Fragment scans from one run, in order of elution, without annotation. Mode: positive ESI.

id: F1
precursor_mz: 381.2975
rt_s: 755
mz: [129.981,158.967,184.890,192.945,252.879,269.865,314.998,339.174,379.247,381.295]
intensity: [0.09,0.09,0.12,0.10,0.14,0.09,0.11,0.11,0.08,1.00]

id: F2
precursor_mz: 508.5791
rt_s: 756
mz: [135.007,256.307,312.987,359.240,375.221,381.301,425.936,465.259,466.086,508.581]
intensity: [0.07,0.08,0.08,0.08,0.08,0.13,0.08,0.11,0.09,1.00]

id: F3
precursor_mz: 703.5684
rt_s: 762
mz: [90.979,124.999,184.073,226.947,306.285,561.524,562.533,563.541,564.546,703.571]
intensity: [0.07,0.08,1.00,0.07,0.07,0.14,0.07,0.10,0.09,0.37]

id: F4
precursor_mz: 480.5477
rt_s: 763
mz: [229.845,240.267,287.965,297.893,435.228,438.327,447.816,462.331,478.334,480.553]
intensity: [0.10,0.14,0.10,0.13,0.11,0.12,0.13,0.11,0.11,1.00]

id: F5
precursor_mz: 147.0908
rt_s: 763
mz: [103.956,105.868,105.951,120.082,123.963,124.069,131.962,134.096,135.105,147.092]
intensity: [0.12,0.09,0.15,0.31,0.16,0.10,0.14,0.42,1.00,0.10]

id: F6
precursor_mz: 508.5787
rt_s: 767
mz: [184.890,218.922,256.294,284.285,298.213,340.348,406.979,461.783,468.354,508.582]
intensity: [0.10,0.08,0.11,0.10,0.09,0.09,0.08,0.10,0.09,1.00]

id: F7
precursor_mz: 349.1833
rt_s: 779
mz: [109.099,125.002,126.001,184.072,199.086,214.009,264.267,304.188,306.257,349.182]
intensity: [0.09,0.09,0.11,1.00,0.12,0.08,0.60,0.08,0.12,0.50]

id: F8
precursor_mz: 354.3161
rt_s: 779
mz: [95.084,124.999,184.072,185.075,224.168,264.267,265.274,267.272,300.137,331.307]
intensity: [0.10,0.15,1.00,0.07,0.07,0.47,0.16,0.06,0.06,0.10]

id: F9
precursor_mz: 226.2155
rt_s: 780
mz: [96.937,126.970,128.926,158.964,183.089,210.102,224.195,226.212]
intensity: [0.12,0.09,0.09,0.13,0.09,0.13,0.11,1.00]

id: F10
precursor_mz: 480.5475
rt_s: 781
mz: [107.969,135.010,226.944,245.238,371.267,410.862,418.253,461.338,478.987,480.551]
intensity: [0.08,0.11,0.08,0.07,0.08,0.07,0.09,0.08,0.09,1.00]

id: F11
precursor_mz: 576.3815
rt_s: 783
mz: [150.125,226.946,362.916,375.937,389.266,537.405,573.534,574.461,574.555,576.382]
intensity: [0.16,0.24,0.14,0.13,0.14,0.13,0.14,0.14,0.18,1.00]

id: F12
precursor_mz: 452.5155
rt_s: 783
mz: [133.079,247.018,256.302,324.995,338.171,411.751,434.253,452.518]
intensity: [0.07,0.09,0.07,0.07,0.06,0.09,0.12,1.00]

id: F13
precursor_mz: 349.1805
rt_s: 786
mz: [184.073,216.922,264.269,265.276,309.197,343.292,347.123,347.179,347.290,349.183]
intensity: [0.25,0.05,0.19,0.09,0.06,0.08,0.05,0.08,0.06,1.00]

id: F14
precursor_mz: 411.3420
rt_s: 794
mz: [127.147,150.126,184.071,184.896,185.080,260.934,282.081,371.773,409.279,411.344]
intensity: [0.12,0.12,0.09,0.11,0.10,0.09,0.10,0.12,0.12,1.00]

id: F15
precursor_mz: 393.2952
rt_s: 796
mz: [149.021,167.037,226.950,264.262,305.151,371.263,373.856,374.241,391.294,393.297]
intensity: [0.12,0.06,0.05,0.07,0.07,0.07,0.05,0.07,0.07,1.00]

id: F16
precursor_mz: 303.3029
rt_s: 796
mz: [115.872,122.100,135.123,147.117,154.086,201.122,262.173,301.135,303.304]
intensity: [0.46,0.73,0.56,0.68,1.00,0.63,0.65,0.53,0.63]

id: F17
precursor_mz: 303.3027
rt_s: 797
mz: [165.013,175.957,197.154,222.889,240.153,287.182,301.149,301.183]
intensity: [0.44,0.42,0.34,0.55,0.52,0.56,1.00,0.73]

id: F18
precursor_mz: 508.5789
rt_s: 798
mz: [242.289,243.934,254.249,257.305,270.310,439.412,466.375,495.855,506.464,508.579]
intensity: [0.04,0.04,0.05,0.06,0.04,0.04,0.04,0.04,0.04,1.00]

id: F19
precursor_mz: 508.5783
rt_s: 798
mz: [135.008,136.113,138.984,164.053,218.918,303.952,309.260,357.079,484.496,508.582]
intensity: [0.05,0.05,0.06,0.05,0.06,0.05,0.06,0.05,0.05,1.00]

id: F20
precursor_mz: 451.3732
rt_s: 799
mz: [279.147,312.858,313.136,313.925,329.343,382.296,413.268,448.279,449.331,451.376]
intensity: [0.28,0.25,0.26,0.27,0.33,0.24,0.30,0.28,0.41,1.00]

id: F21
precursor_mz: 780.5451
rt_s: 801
mz: [95.088,146.985,164.990,184.074,226.952,302.919,360.320,575.505,597.490,780.554]
intensity: [0.13,0.18,0.20,0.20,0.18,0.12,0.14,0.22,0.15,1.00]

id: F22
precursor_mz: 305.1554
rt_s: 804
mz: [121.016,273.139,290.188,303.132,305.158]
intensity: [0.10,0.08,0.07,0.15,1.00]

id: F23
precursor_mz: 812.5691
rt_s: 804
mz: [120.963,125.000,135.105,150.128,151.129,167.979,184.073,226.952,676.861,746.509]
intensity: [0.03,0.05,0.05,1.00,0.14,0.03,0.49,0.07,0.04,0.03]

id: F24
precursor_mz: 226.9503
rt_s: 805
mz: [111.114,126.966,128.141,137.076,167.147,184.214,201.973,212.086,212.127,225.135]
intensity: [0.43,0.47,0.49,0.67,0.49,0.71,0.45,0.44,0.56,1.00]

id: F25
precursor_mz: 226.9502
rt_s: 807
mz: [98.960,112.117,126.965,153.961,158.964,167.180,184.101,184.210,198.113,208.165]
intensity: [0.69,0.91,0.76,0.74,0.84,1.00,0.63,0.94,0.66,0.75]

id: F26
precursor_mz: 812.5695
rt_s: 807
mz: [150.127,151.131,184.072]
intensity: [1.00,0.12,0.11]

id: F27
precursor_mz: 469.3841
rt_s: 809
mz: [184.885,200.952,315.001,332.918,377.138,451.365,466.533,467.295,467.536,469.385]
intensity: [0.08,0.18,0.10,0.09,0.11,0.09,0.46,0.10,0.38,1.00]

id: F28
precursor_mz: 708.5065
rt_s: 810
mz: [184.074,226.947,495.267,551.328,552.331,553.336,607.394,663.457,664.458,708.511]
intensity: [0.26,0.24,0.81,0.37,0.28,0.32,0.23,0.53,0.38,1.00]

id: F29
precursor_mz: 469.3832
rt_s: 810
mz: [200.952,206.895,242.295,268.935,403.006,425.378,429.278,466.533,467.538,469.387]
intensity: [0.13,0.07,0.08,0.10,0.06,0.06,0.09,0.25,0.39,1.00]

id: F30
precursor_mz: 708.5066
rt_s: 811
mz: [439.201,495.267,496.272,497.283,551.324,607.388,608.404,663.450,664.454,708.506]
intensity: [0.26,0.89,0.27,0.20,0.49,0.42,0.17,0.84,0.33,1.00]

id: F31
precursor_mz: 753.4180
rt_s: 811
mz: [125.006,135.005,226.954,270.991,286.959,685.430,686.441,687.428,750.523,753.421]
intensity: [0.17,0.14,0.17,0.17,0.13,1.00,0.60,0.18,0.22,0.26]

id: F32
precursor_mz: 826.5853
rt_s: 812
mz: [161.106,162.130,164.143,164.175,165.149,184.077,216.922,226.948,264.266,810.678]
intensity: [0.13,0.09,1.00,0.10,0.15,0.09,0.10,0.11,0.12,0.12]

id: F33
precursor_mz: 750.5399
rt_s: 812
mz: [120.965,164.007,226.950,342.864,459.916,685.433,686.436,711.378,748.549,750.534]
intensity: [0.15,0.14,0.17,0.20,0.13,1.00,0.22,0.15,0.14,0.45]

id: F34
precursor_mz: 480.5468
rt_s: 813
mz: [132.985,216.925,228.901,256.309,258.932,345.915,412.175,441.278,478.496,480.550]
intensity: [0.09,0.06,0.10,0.07,0.06,0.08,0.07,0.06,0.07,1.00]

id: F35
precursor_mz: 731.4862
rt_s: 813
mz: [184.075,226.953,587.534,588.539,686.440,687.440,688.442,727.466,728.547,731.485]
intensity: [0.06,0.07,0.08,0.08,0.99,1.00,0.28,0.08,0.07,0.06]

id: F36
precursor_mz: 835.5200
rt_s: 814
mz: [173.079,174.082,175.122,655.628,685.429]
intensity: [1.00,0.11,0.03,0.03,0.03]

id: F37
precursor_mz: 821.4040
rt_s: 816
mz: [150.128,161.106,226.949,291.916,447.926,485.294,685.437,686.433,687.427,786.550]
intensity: [0.21,0.48,0.23,0.16,0.13,0.13,1.00,0.34,0.13,0.14]

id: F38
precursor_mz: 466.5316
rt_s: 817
mz: [107.970,156.171,226.949,242.255,242.283,265.963,284.295,329.925,385.282,466.532]
intensity: [0.08,0.09,0.15,0.08,0.14,0.08,0.07,0.08,0.08,1.00]

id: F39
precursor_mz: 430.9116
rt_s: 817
mz: [151.131,158.962,192.957,226.951,328.697,362.931,365.134,428.314,429.245,429.325]
intensity: [0.10,0.31,0.13,1.00,0.11,0.23,0.14,0.13,0.13,0.15]

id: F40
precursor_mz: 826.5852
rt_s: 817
mz: [164.109,164.144,165.148,226.949,252.271,264.267,265.271,810.674,811.694,824.632]
intensity: [0.07,1.00,0.08,0.08,0.12,0.22,0.07,0.09,0.09,0.07]

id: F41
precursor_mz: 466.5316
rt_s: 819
mz: [129.986,135.006,243.943,259.213,270.975,396.888,446.990,464.361,464.485,466.535]
intensity: [0.05,0.05,0.05,0.05,0.08,0.05,0.05,0.08,0.06,1.00]

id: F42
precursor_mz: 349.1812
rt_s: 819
mz: [130.991,206.898,232.116,235.201,262.940,303.231,308.256,333.139,347.168,349.185]
intensity: [0.08,0.10,0.12,0.10,0.08,0.10,0.11,0.08,0.10,1.00]

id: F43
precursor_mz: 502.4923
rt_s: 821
mz: [129.991,158.962,184.891,185.887,363.963,461.346,463.363,500.323,500.534,502.497]
intensity: [0.08,0.07,0.10,0.09,0.09,0.17,0.23,0.08,0.13,1.00]

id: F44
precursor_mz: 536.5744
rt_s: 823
mz: [129.985,150.131,264.268,265.273,265.973,284.296,285.294,489.230,533.378,536.578]
intensity: [0.15,0.11,0.47,0.16,0.09,0.12,0.13,0.10,0.10,1.00]

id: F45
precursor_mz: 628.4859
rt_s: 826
mz: [150.126,158.964,354.889,404.926,553.360,559.477,560.503,561.504,562.505,626.404]
intensity: [0.52,0.16,0.15,0.12,0.14,0.16,1.00,0.68,0.32,0.13]

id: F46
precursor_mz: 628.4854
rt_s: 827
mz: [150.127,151.129,270.991,336.920,340.194,340.352,560.501,561.503,562.499,563.481]
intensity: [0.21,0.17,0.06,0.08,0.06,0.08,1.00,0.52,0.09,0.08]

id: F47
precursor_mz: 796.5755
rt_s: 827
mz: [150.126,226.957,228.946,309.981,320.863,561.501,600.869,725.603,727.564,794.603]
intensity: [1.00,0.10,0.12,0.10,0.10,0.14,0.10,0.10,0.10,0.15]

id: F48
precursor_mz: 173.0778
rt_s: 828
mz: [131.080,134.098,144.081,145.077,146.100,159.090,159.110,160.092,173.078]
intensity: [0.07,0.09,0.10,0.05,0.10,0.09,0.07,0.09,1.00]

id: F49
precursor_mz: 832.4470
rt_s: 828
mz: [158.964,184.071,216.919,226.950,294.937,560.507,561.497,562.494,762.513,811.678]
intensity: [0.30,0.28,0.26,1.00,0.41,0.37,0.24,0.21,0.24,0.18]

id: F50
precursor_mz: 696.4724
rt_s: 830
mz: [134.998,150.130,158.965,184.882,200.953,270.975,292.164,560.501,561.505,648.464]
intensity: [0.14,0.23,0.21,0.12,0.13,0.16,0.13,1.00,0.24,0.12]

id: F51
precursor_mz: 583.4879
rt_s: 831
mz: [184.891,244.979,264.265,311.933,375.933,480.505,514.905,521.515,569.027,583.492]
intensity: [0.19,0.15,0.16,0.14,0.14,0.13,0.14,0.14,0.13,1.00]

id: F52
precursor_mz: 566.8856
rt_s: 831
mz: [226.952,237.263,264.267,282.278,362.922,430.915,523.562,530.524,548.540,549.543]
intensity: [0.28,0.13,1.00,0.19,0.15,0.33,0.16,0.17,0.82,0.34]

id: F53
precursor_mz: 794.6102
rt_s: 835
mz: [132.987,184.083,187.034,200.947,226.950,234.049,671.929,729.832,738.552,794.614]
intensity: [0.20,0.14,0.14,0.18,0.22,0.14,0.15,0.13,0.13,1.00]

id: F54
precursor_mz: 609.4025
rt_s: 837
mz: [200.949,255.930,336.930,338.936,393.313,404.905,430.915,497.278,606.699,609.409]
intensity: [0.26,0.15,0.18,0.15,0.16,0.38,0.17,0.20,0.22,1.00]

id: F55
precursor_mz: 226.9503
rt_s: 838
mz: [85.109,97.100,109.097,111.114,112.117,115.966,126.968,158.964,166.155,184.204]
intensity: [0.49,0.57,0.52,0.64,0.55,0.50,0.48,0.55,0.48,1.00]

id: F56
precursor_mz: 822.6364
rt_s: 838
mz: [135.008,158.958,217.106,235.140,411.876,415.231,500.902,683.706,808.653,822.638]
intensity: [0.12,0.15,0.18,0.11,0.12,0.11,0.11,0.11,0.18,1.00]

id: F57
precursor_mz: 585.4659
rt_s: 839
mz: [150.127,158.959,226.949,244.973,272.257,282.174,419.361,545.550,583.485,585.470]
intensity: [0.27,0.13,0.33,0.16,0.13,0.15,0.13,0.12,0.17,1.00]

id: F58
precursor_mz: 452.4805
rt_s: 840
mz: [146.054,181.947,216.930,228.233,256.260,257.262,257.927,450.245,450.397,452.480]
intensity: [0.05,0.08,0.07,0.15,0.14,0.09,0.05,0.06,0.07,1.00]

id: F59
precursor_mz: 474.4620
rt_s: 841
mz: [135.003,200.950,207.090,270.977,307.306,309.095,336.936,364.176,472.437,474.463]
intensity: [0.14,0.20,0.13,0.40,0.13,0.13,0.17,0.13,0.13,1.00]

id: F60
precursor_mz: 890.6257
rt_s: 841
mz: [266.970,294.929,315.026,339.207,622.923,631.314,822.640,823.641,887.575,888.575]
intensity: [0.13,0.13,0.14,0.16,0.14,0.17,1.00,0.46,0.21,0.41]

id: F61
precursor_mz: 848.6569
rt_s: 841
mz: [243.935,308.179,383.043,479.205,561.513,586.824,668.616,815.023,846.576,848.656]
intensity: [0.16,0.15,0.14,0.13,0.14,0.13,0.14,0.13,0.22,1.00]

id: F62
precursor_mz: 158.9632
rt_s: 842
mz: [118.069,135.983,145.074,146.084,146.138]
intensity: [0.47,0.37,0.47,1.00,0.27]

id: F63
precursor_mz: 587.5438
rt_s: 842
mz: [150.128,270.979,352.896,406.305,514.526,547.040,584.455,584.508,585.462,587.549]
intensity: [0.10,0.07,0.08,0.07,0.06,0.08,0.06,0.12,0.15,1.00]

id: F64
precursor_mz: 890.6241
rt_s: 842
mz: [226.957,422.940,474.963,631.319,822.645,823.646,824.647,824.669,887.573,888.565]
intensity: [0.12,0.13,0.14,0.14,1.00,0.40,0.13,0.31,0.28,0.20]

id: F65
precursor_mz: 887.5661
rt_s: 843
mz: [158.095,226.949,265.962,335.209,578.523,822.646,823.644,845.614,884.614,887.577]
intensity: [0.12,0.12,0.13,0.13,0.13,1.00,0.50,0.13,0.12,0.35]

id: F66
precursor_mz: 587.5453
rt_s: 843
mz: [107.973,135.005,150.130,239.965,270.981,451.339,451.872,474.872,585.467,587.549]
intensity: [0.05,0.10,0.09,0.05,0.05,0.05,0.05,0.05,0.19,1.00]

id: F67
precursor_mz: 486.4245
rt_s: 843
mz: [200.956,216.920,226.951,233.206,319.102,336.942,372.960,428.310,447.395,486.425]
intensity: [0.12,0.13,0.18,0.10,0.15,0.13,0.13,0.10,0.15,1.00]

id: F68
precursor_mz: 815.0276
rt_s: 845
mz: [150.127,231.126,259.098,270.980,271.995,345.238,406.951,447.302,718.606,815.032]
intensity: [1.00,0.13,0.15,0.24,0.15,0.13,0.13,0.18,0.16,0.48]

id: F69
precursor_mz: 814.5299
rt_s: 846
mz: [134.093,150.127,218.934,226.952,242.990,265.967,337.867,438.282,676.922,814.532]
intensity: [0.10,1.00,0.14,0.12,0.12,0.10,0.09,0.10,0.11,0.37]

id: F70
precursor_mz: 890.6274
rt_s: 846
mz: [135.005,146.921,150.123,158.963,226.948,324.984,822.648,823.643,824.642,887.576]
intensity: [0.16,0.15,0.16,0.21,0.19,0.14,1.00,0.60,0.19,0.17]

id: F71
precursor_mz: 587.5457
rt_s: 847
mz: [158.964,166.091,200.955,226.950,270.974,420.108,499.496,585.457,585.519,587.549]
intensity: [0.04,0.04,0.05,0.07,0.04,0.04,0.04,0.15,0.05,1.00]

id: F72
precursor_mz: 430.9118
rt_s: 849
mz: [135.003,158.961,161.138,226.951,227.950,243.170,265.960,294.928,312.890,428.311]
intensity: [0.15,0.17,0.10,1.00,0.12,0.10,0.11,0.13,0.10,0.17]

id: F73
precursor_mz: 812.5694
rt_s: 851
mz: [120.094,150.127,200.950,207.216,226.953,265.960,270.973,430.921,542.930,810.690]
intensity: [0.14,1.00,0.12,0.11,0.20,0.19,0.14,0.13,0.14,0.16]

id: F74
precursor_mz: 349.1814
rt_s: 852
mz: [136.006,150.125,164.142,210.888,214.962,238.924,283.125,344.082,347.159,349.183]
intensity: [0.08,0.11,0.11,0.07,0.10,0.08,0.09,0.07,0.09,1.00]

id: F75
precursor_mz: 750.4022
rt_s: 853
mz: [150.127,270.981,693.350,695.354,709.381,710.382,711.381,711.487,712.385,713.383]
intensity: [0.08,0.06,0.10,0.08,1.00,0.54,0.66,0.07,0.15,0.07]

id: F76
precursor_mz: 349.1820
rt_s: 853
mz: [135.109,164.140,268.997,279.038,282.958,304.249,320.130,347.168,347.257,349.184]
intensity: [0.10,0.08,0.07,0.08,0.08,0.04,0.08,0.09,0.10,1.00]

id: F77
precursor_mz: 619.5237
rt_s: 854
mz: [125.991,168.002,226.958,361.277,393.954,413.982,540.001,541.023,616.489,619.517]
intensity: [0.55,0.95,0.61,0.58,0.54,0.56,1.00,0.70,0.74,0.60]

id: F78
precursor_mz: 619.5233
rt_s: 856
mz: [218.920,329.972,415.978,455.995,539.998,558.015,617.440,617.491,617.548,619.530]
intensity: [0.52,0.53,0.63,0.59,0.89,0.64,0.63,0.57,1.00,0.79]

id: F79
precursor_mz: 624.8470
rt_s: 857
mz: [135.001,150.128,187.146,226.952,282.316,331.978,393.971,475.988,558.029,622.031]
intensity: [0.13,0.20,0.13,0.17,0.13,0.14,0.19,0.20,0.13,1.00]

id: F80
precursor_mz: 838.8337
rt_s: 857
mz: [158.966,173.077,216.916,226.954,316.990,362.928,498.887,582.484,634.887,702.871]
intensity: [0.24,0.22,0.14,1.00,0.13,0.26,0.14,0.14,0.15,0.20]

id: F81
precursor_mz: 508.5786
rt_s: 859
mz: [134.998,146.090,147.112,240.258,241.289,284.320,492.572,505.517,506.567,508.581]
intensity: [0.03,0.04,0.03,0.04,0.03,0.04,0.03,0.06,0.04,1.00]

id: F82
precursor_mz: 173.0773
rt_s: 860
mz: [130.163,134.098,135.106,144.081,147.090,150.980,158.097,159.091,160.096,173.078]
intensity: [0.11,0.06,0.18,0.15,0.11,0.07,0.10,0.10,0.12,1.00]

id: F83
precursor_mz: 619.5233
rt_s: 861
mz: [121.103,135.000,150.129,190.919,373.971,393.976,476.001,540.008,617.498,619.519]
intensity: [0.26,0.25,0.37,0.27,0.24,0.38,0.45,0.37,0.38,1.00]

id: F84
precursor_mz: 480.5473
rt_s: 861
mz: [157.001,174.952,237.088,243.940,275.902,322.173,349.191,413.226,478.319,480.550]
intensity: [0.12,0.09,0.11,0.12,0.09,0.10,0.11,0.10,0.11,1.00]

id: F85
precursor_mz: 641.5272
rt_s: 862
mz: [129.995,135.003,135.109,144.081,226.948,244.982,601.513,639.406,639.505,641.533]
intensity: [0.19,0.18,0.16,0.16,0.18,0.17,0.19,0.24,0.17,1.00]

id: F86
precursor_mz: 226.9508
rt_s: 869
mz: [98.960,111.129,149.134,158.961,181.167,184.198,184.977,185.107,211.123,213.145]
intensity: [1.00,0.57,0.62,0.60,0.64,0.52,0.54,0.53,0.50,0.58]

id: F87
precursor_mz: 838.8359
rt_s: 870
mz: [158.964,226.952,294.955,362.928,430.920,498.893,566.891,634.868,702.868,835.654]
intensity: [0.19,1.00,0.17,0.27,0.15,0.25,0.16,0.19,0.17,0.24]

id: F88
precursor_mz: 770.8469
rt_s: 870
mz: [150.128,158.963,164.006,226.951,362.926,497.412,498.899,559.487,566.886,767.538]
intensity: [0.27,0.30,0.13,1.00,0.37,0.15,0.31,0.15,0.18,0.14]

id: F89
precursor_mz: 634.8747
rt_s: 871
mz: [150.129,158.962,226.950,228.954,265.955,283.255,362.926,380.988,430.914,583.889]
intensity: [0.13,0.27,1.00,0.12,0.11,0.11,0.55,0.13,0.42,0.10]

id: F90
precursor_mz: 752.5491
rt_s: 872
mz: [120.965,158.962,226.951,709.379,710.373,711.376,712.382,748.511,749.518,752.554]
intensity: [0.36,0.35,0.57,0.81,0.70,1.00,0.37,0.25,0.33,0.69]

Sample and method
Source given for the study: mixed oral bacterial isolates
Mass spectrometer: maXis
Material: biofilm extract
Dataset: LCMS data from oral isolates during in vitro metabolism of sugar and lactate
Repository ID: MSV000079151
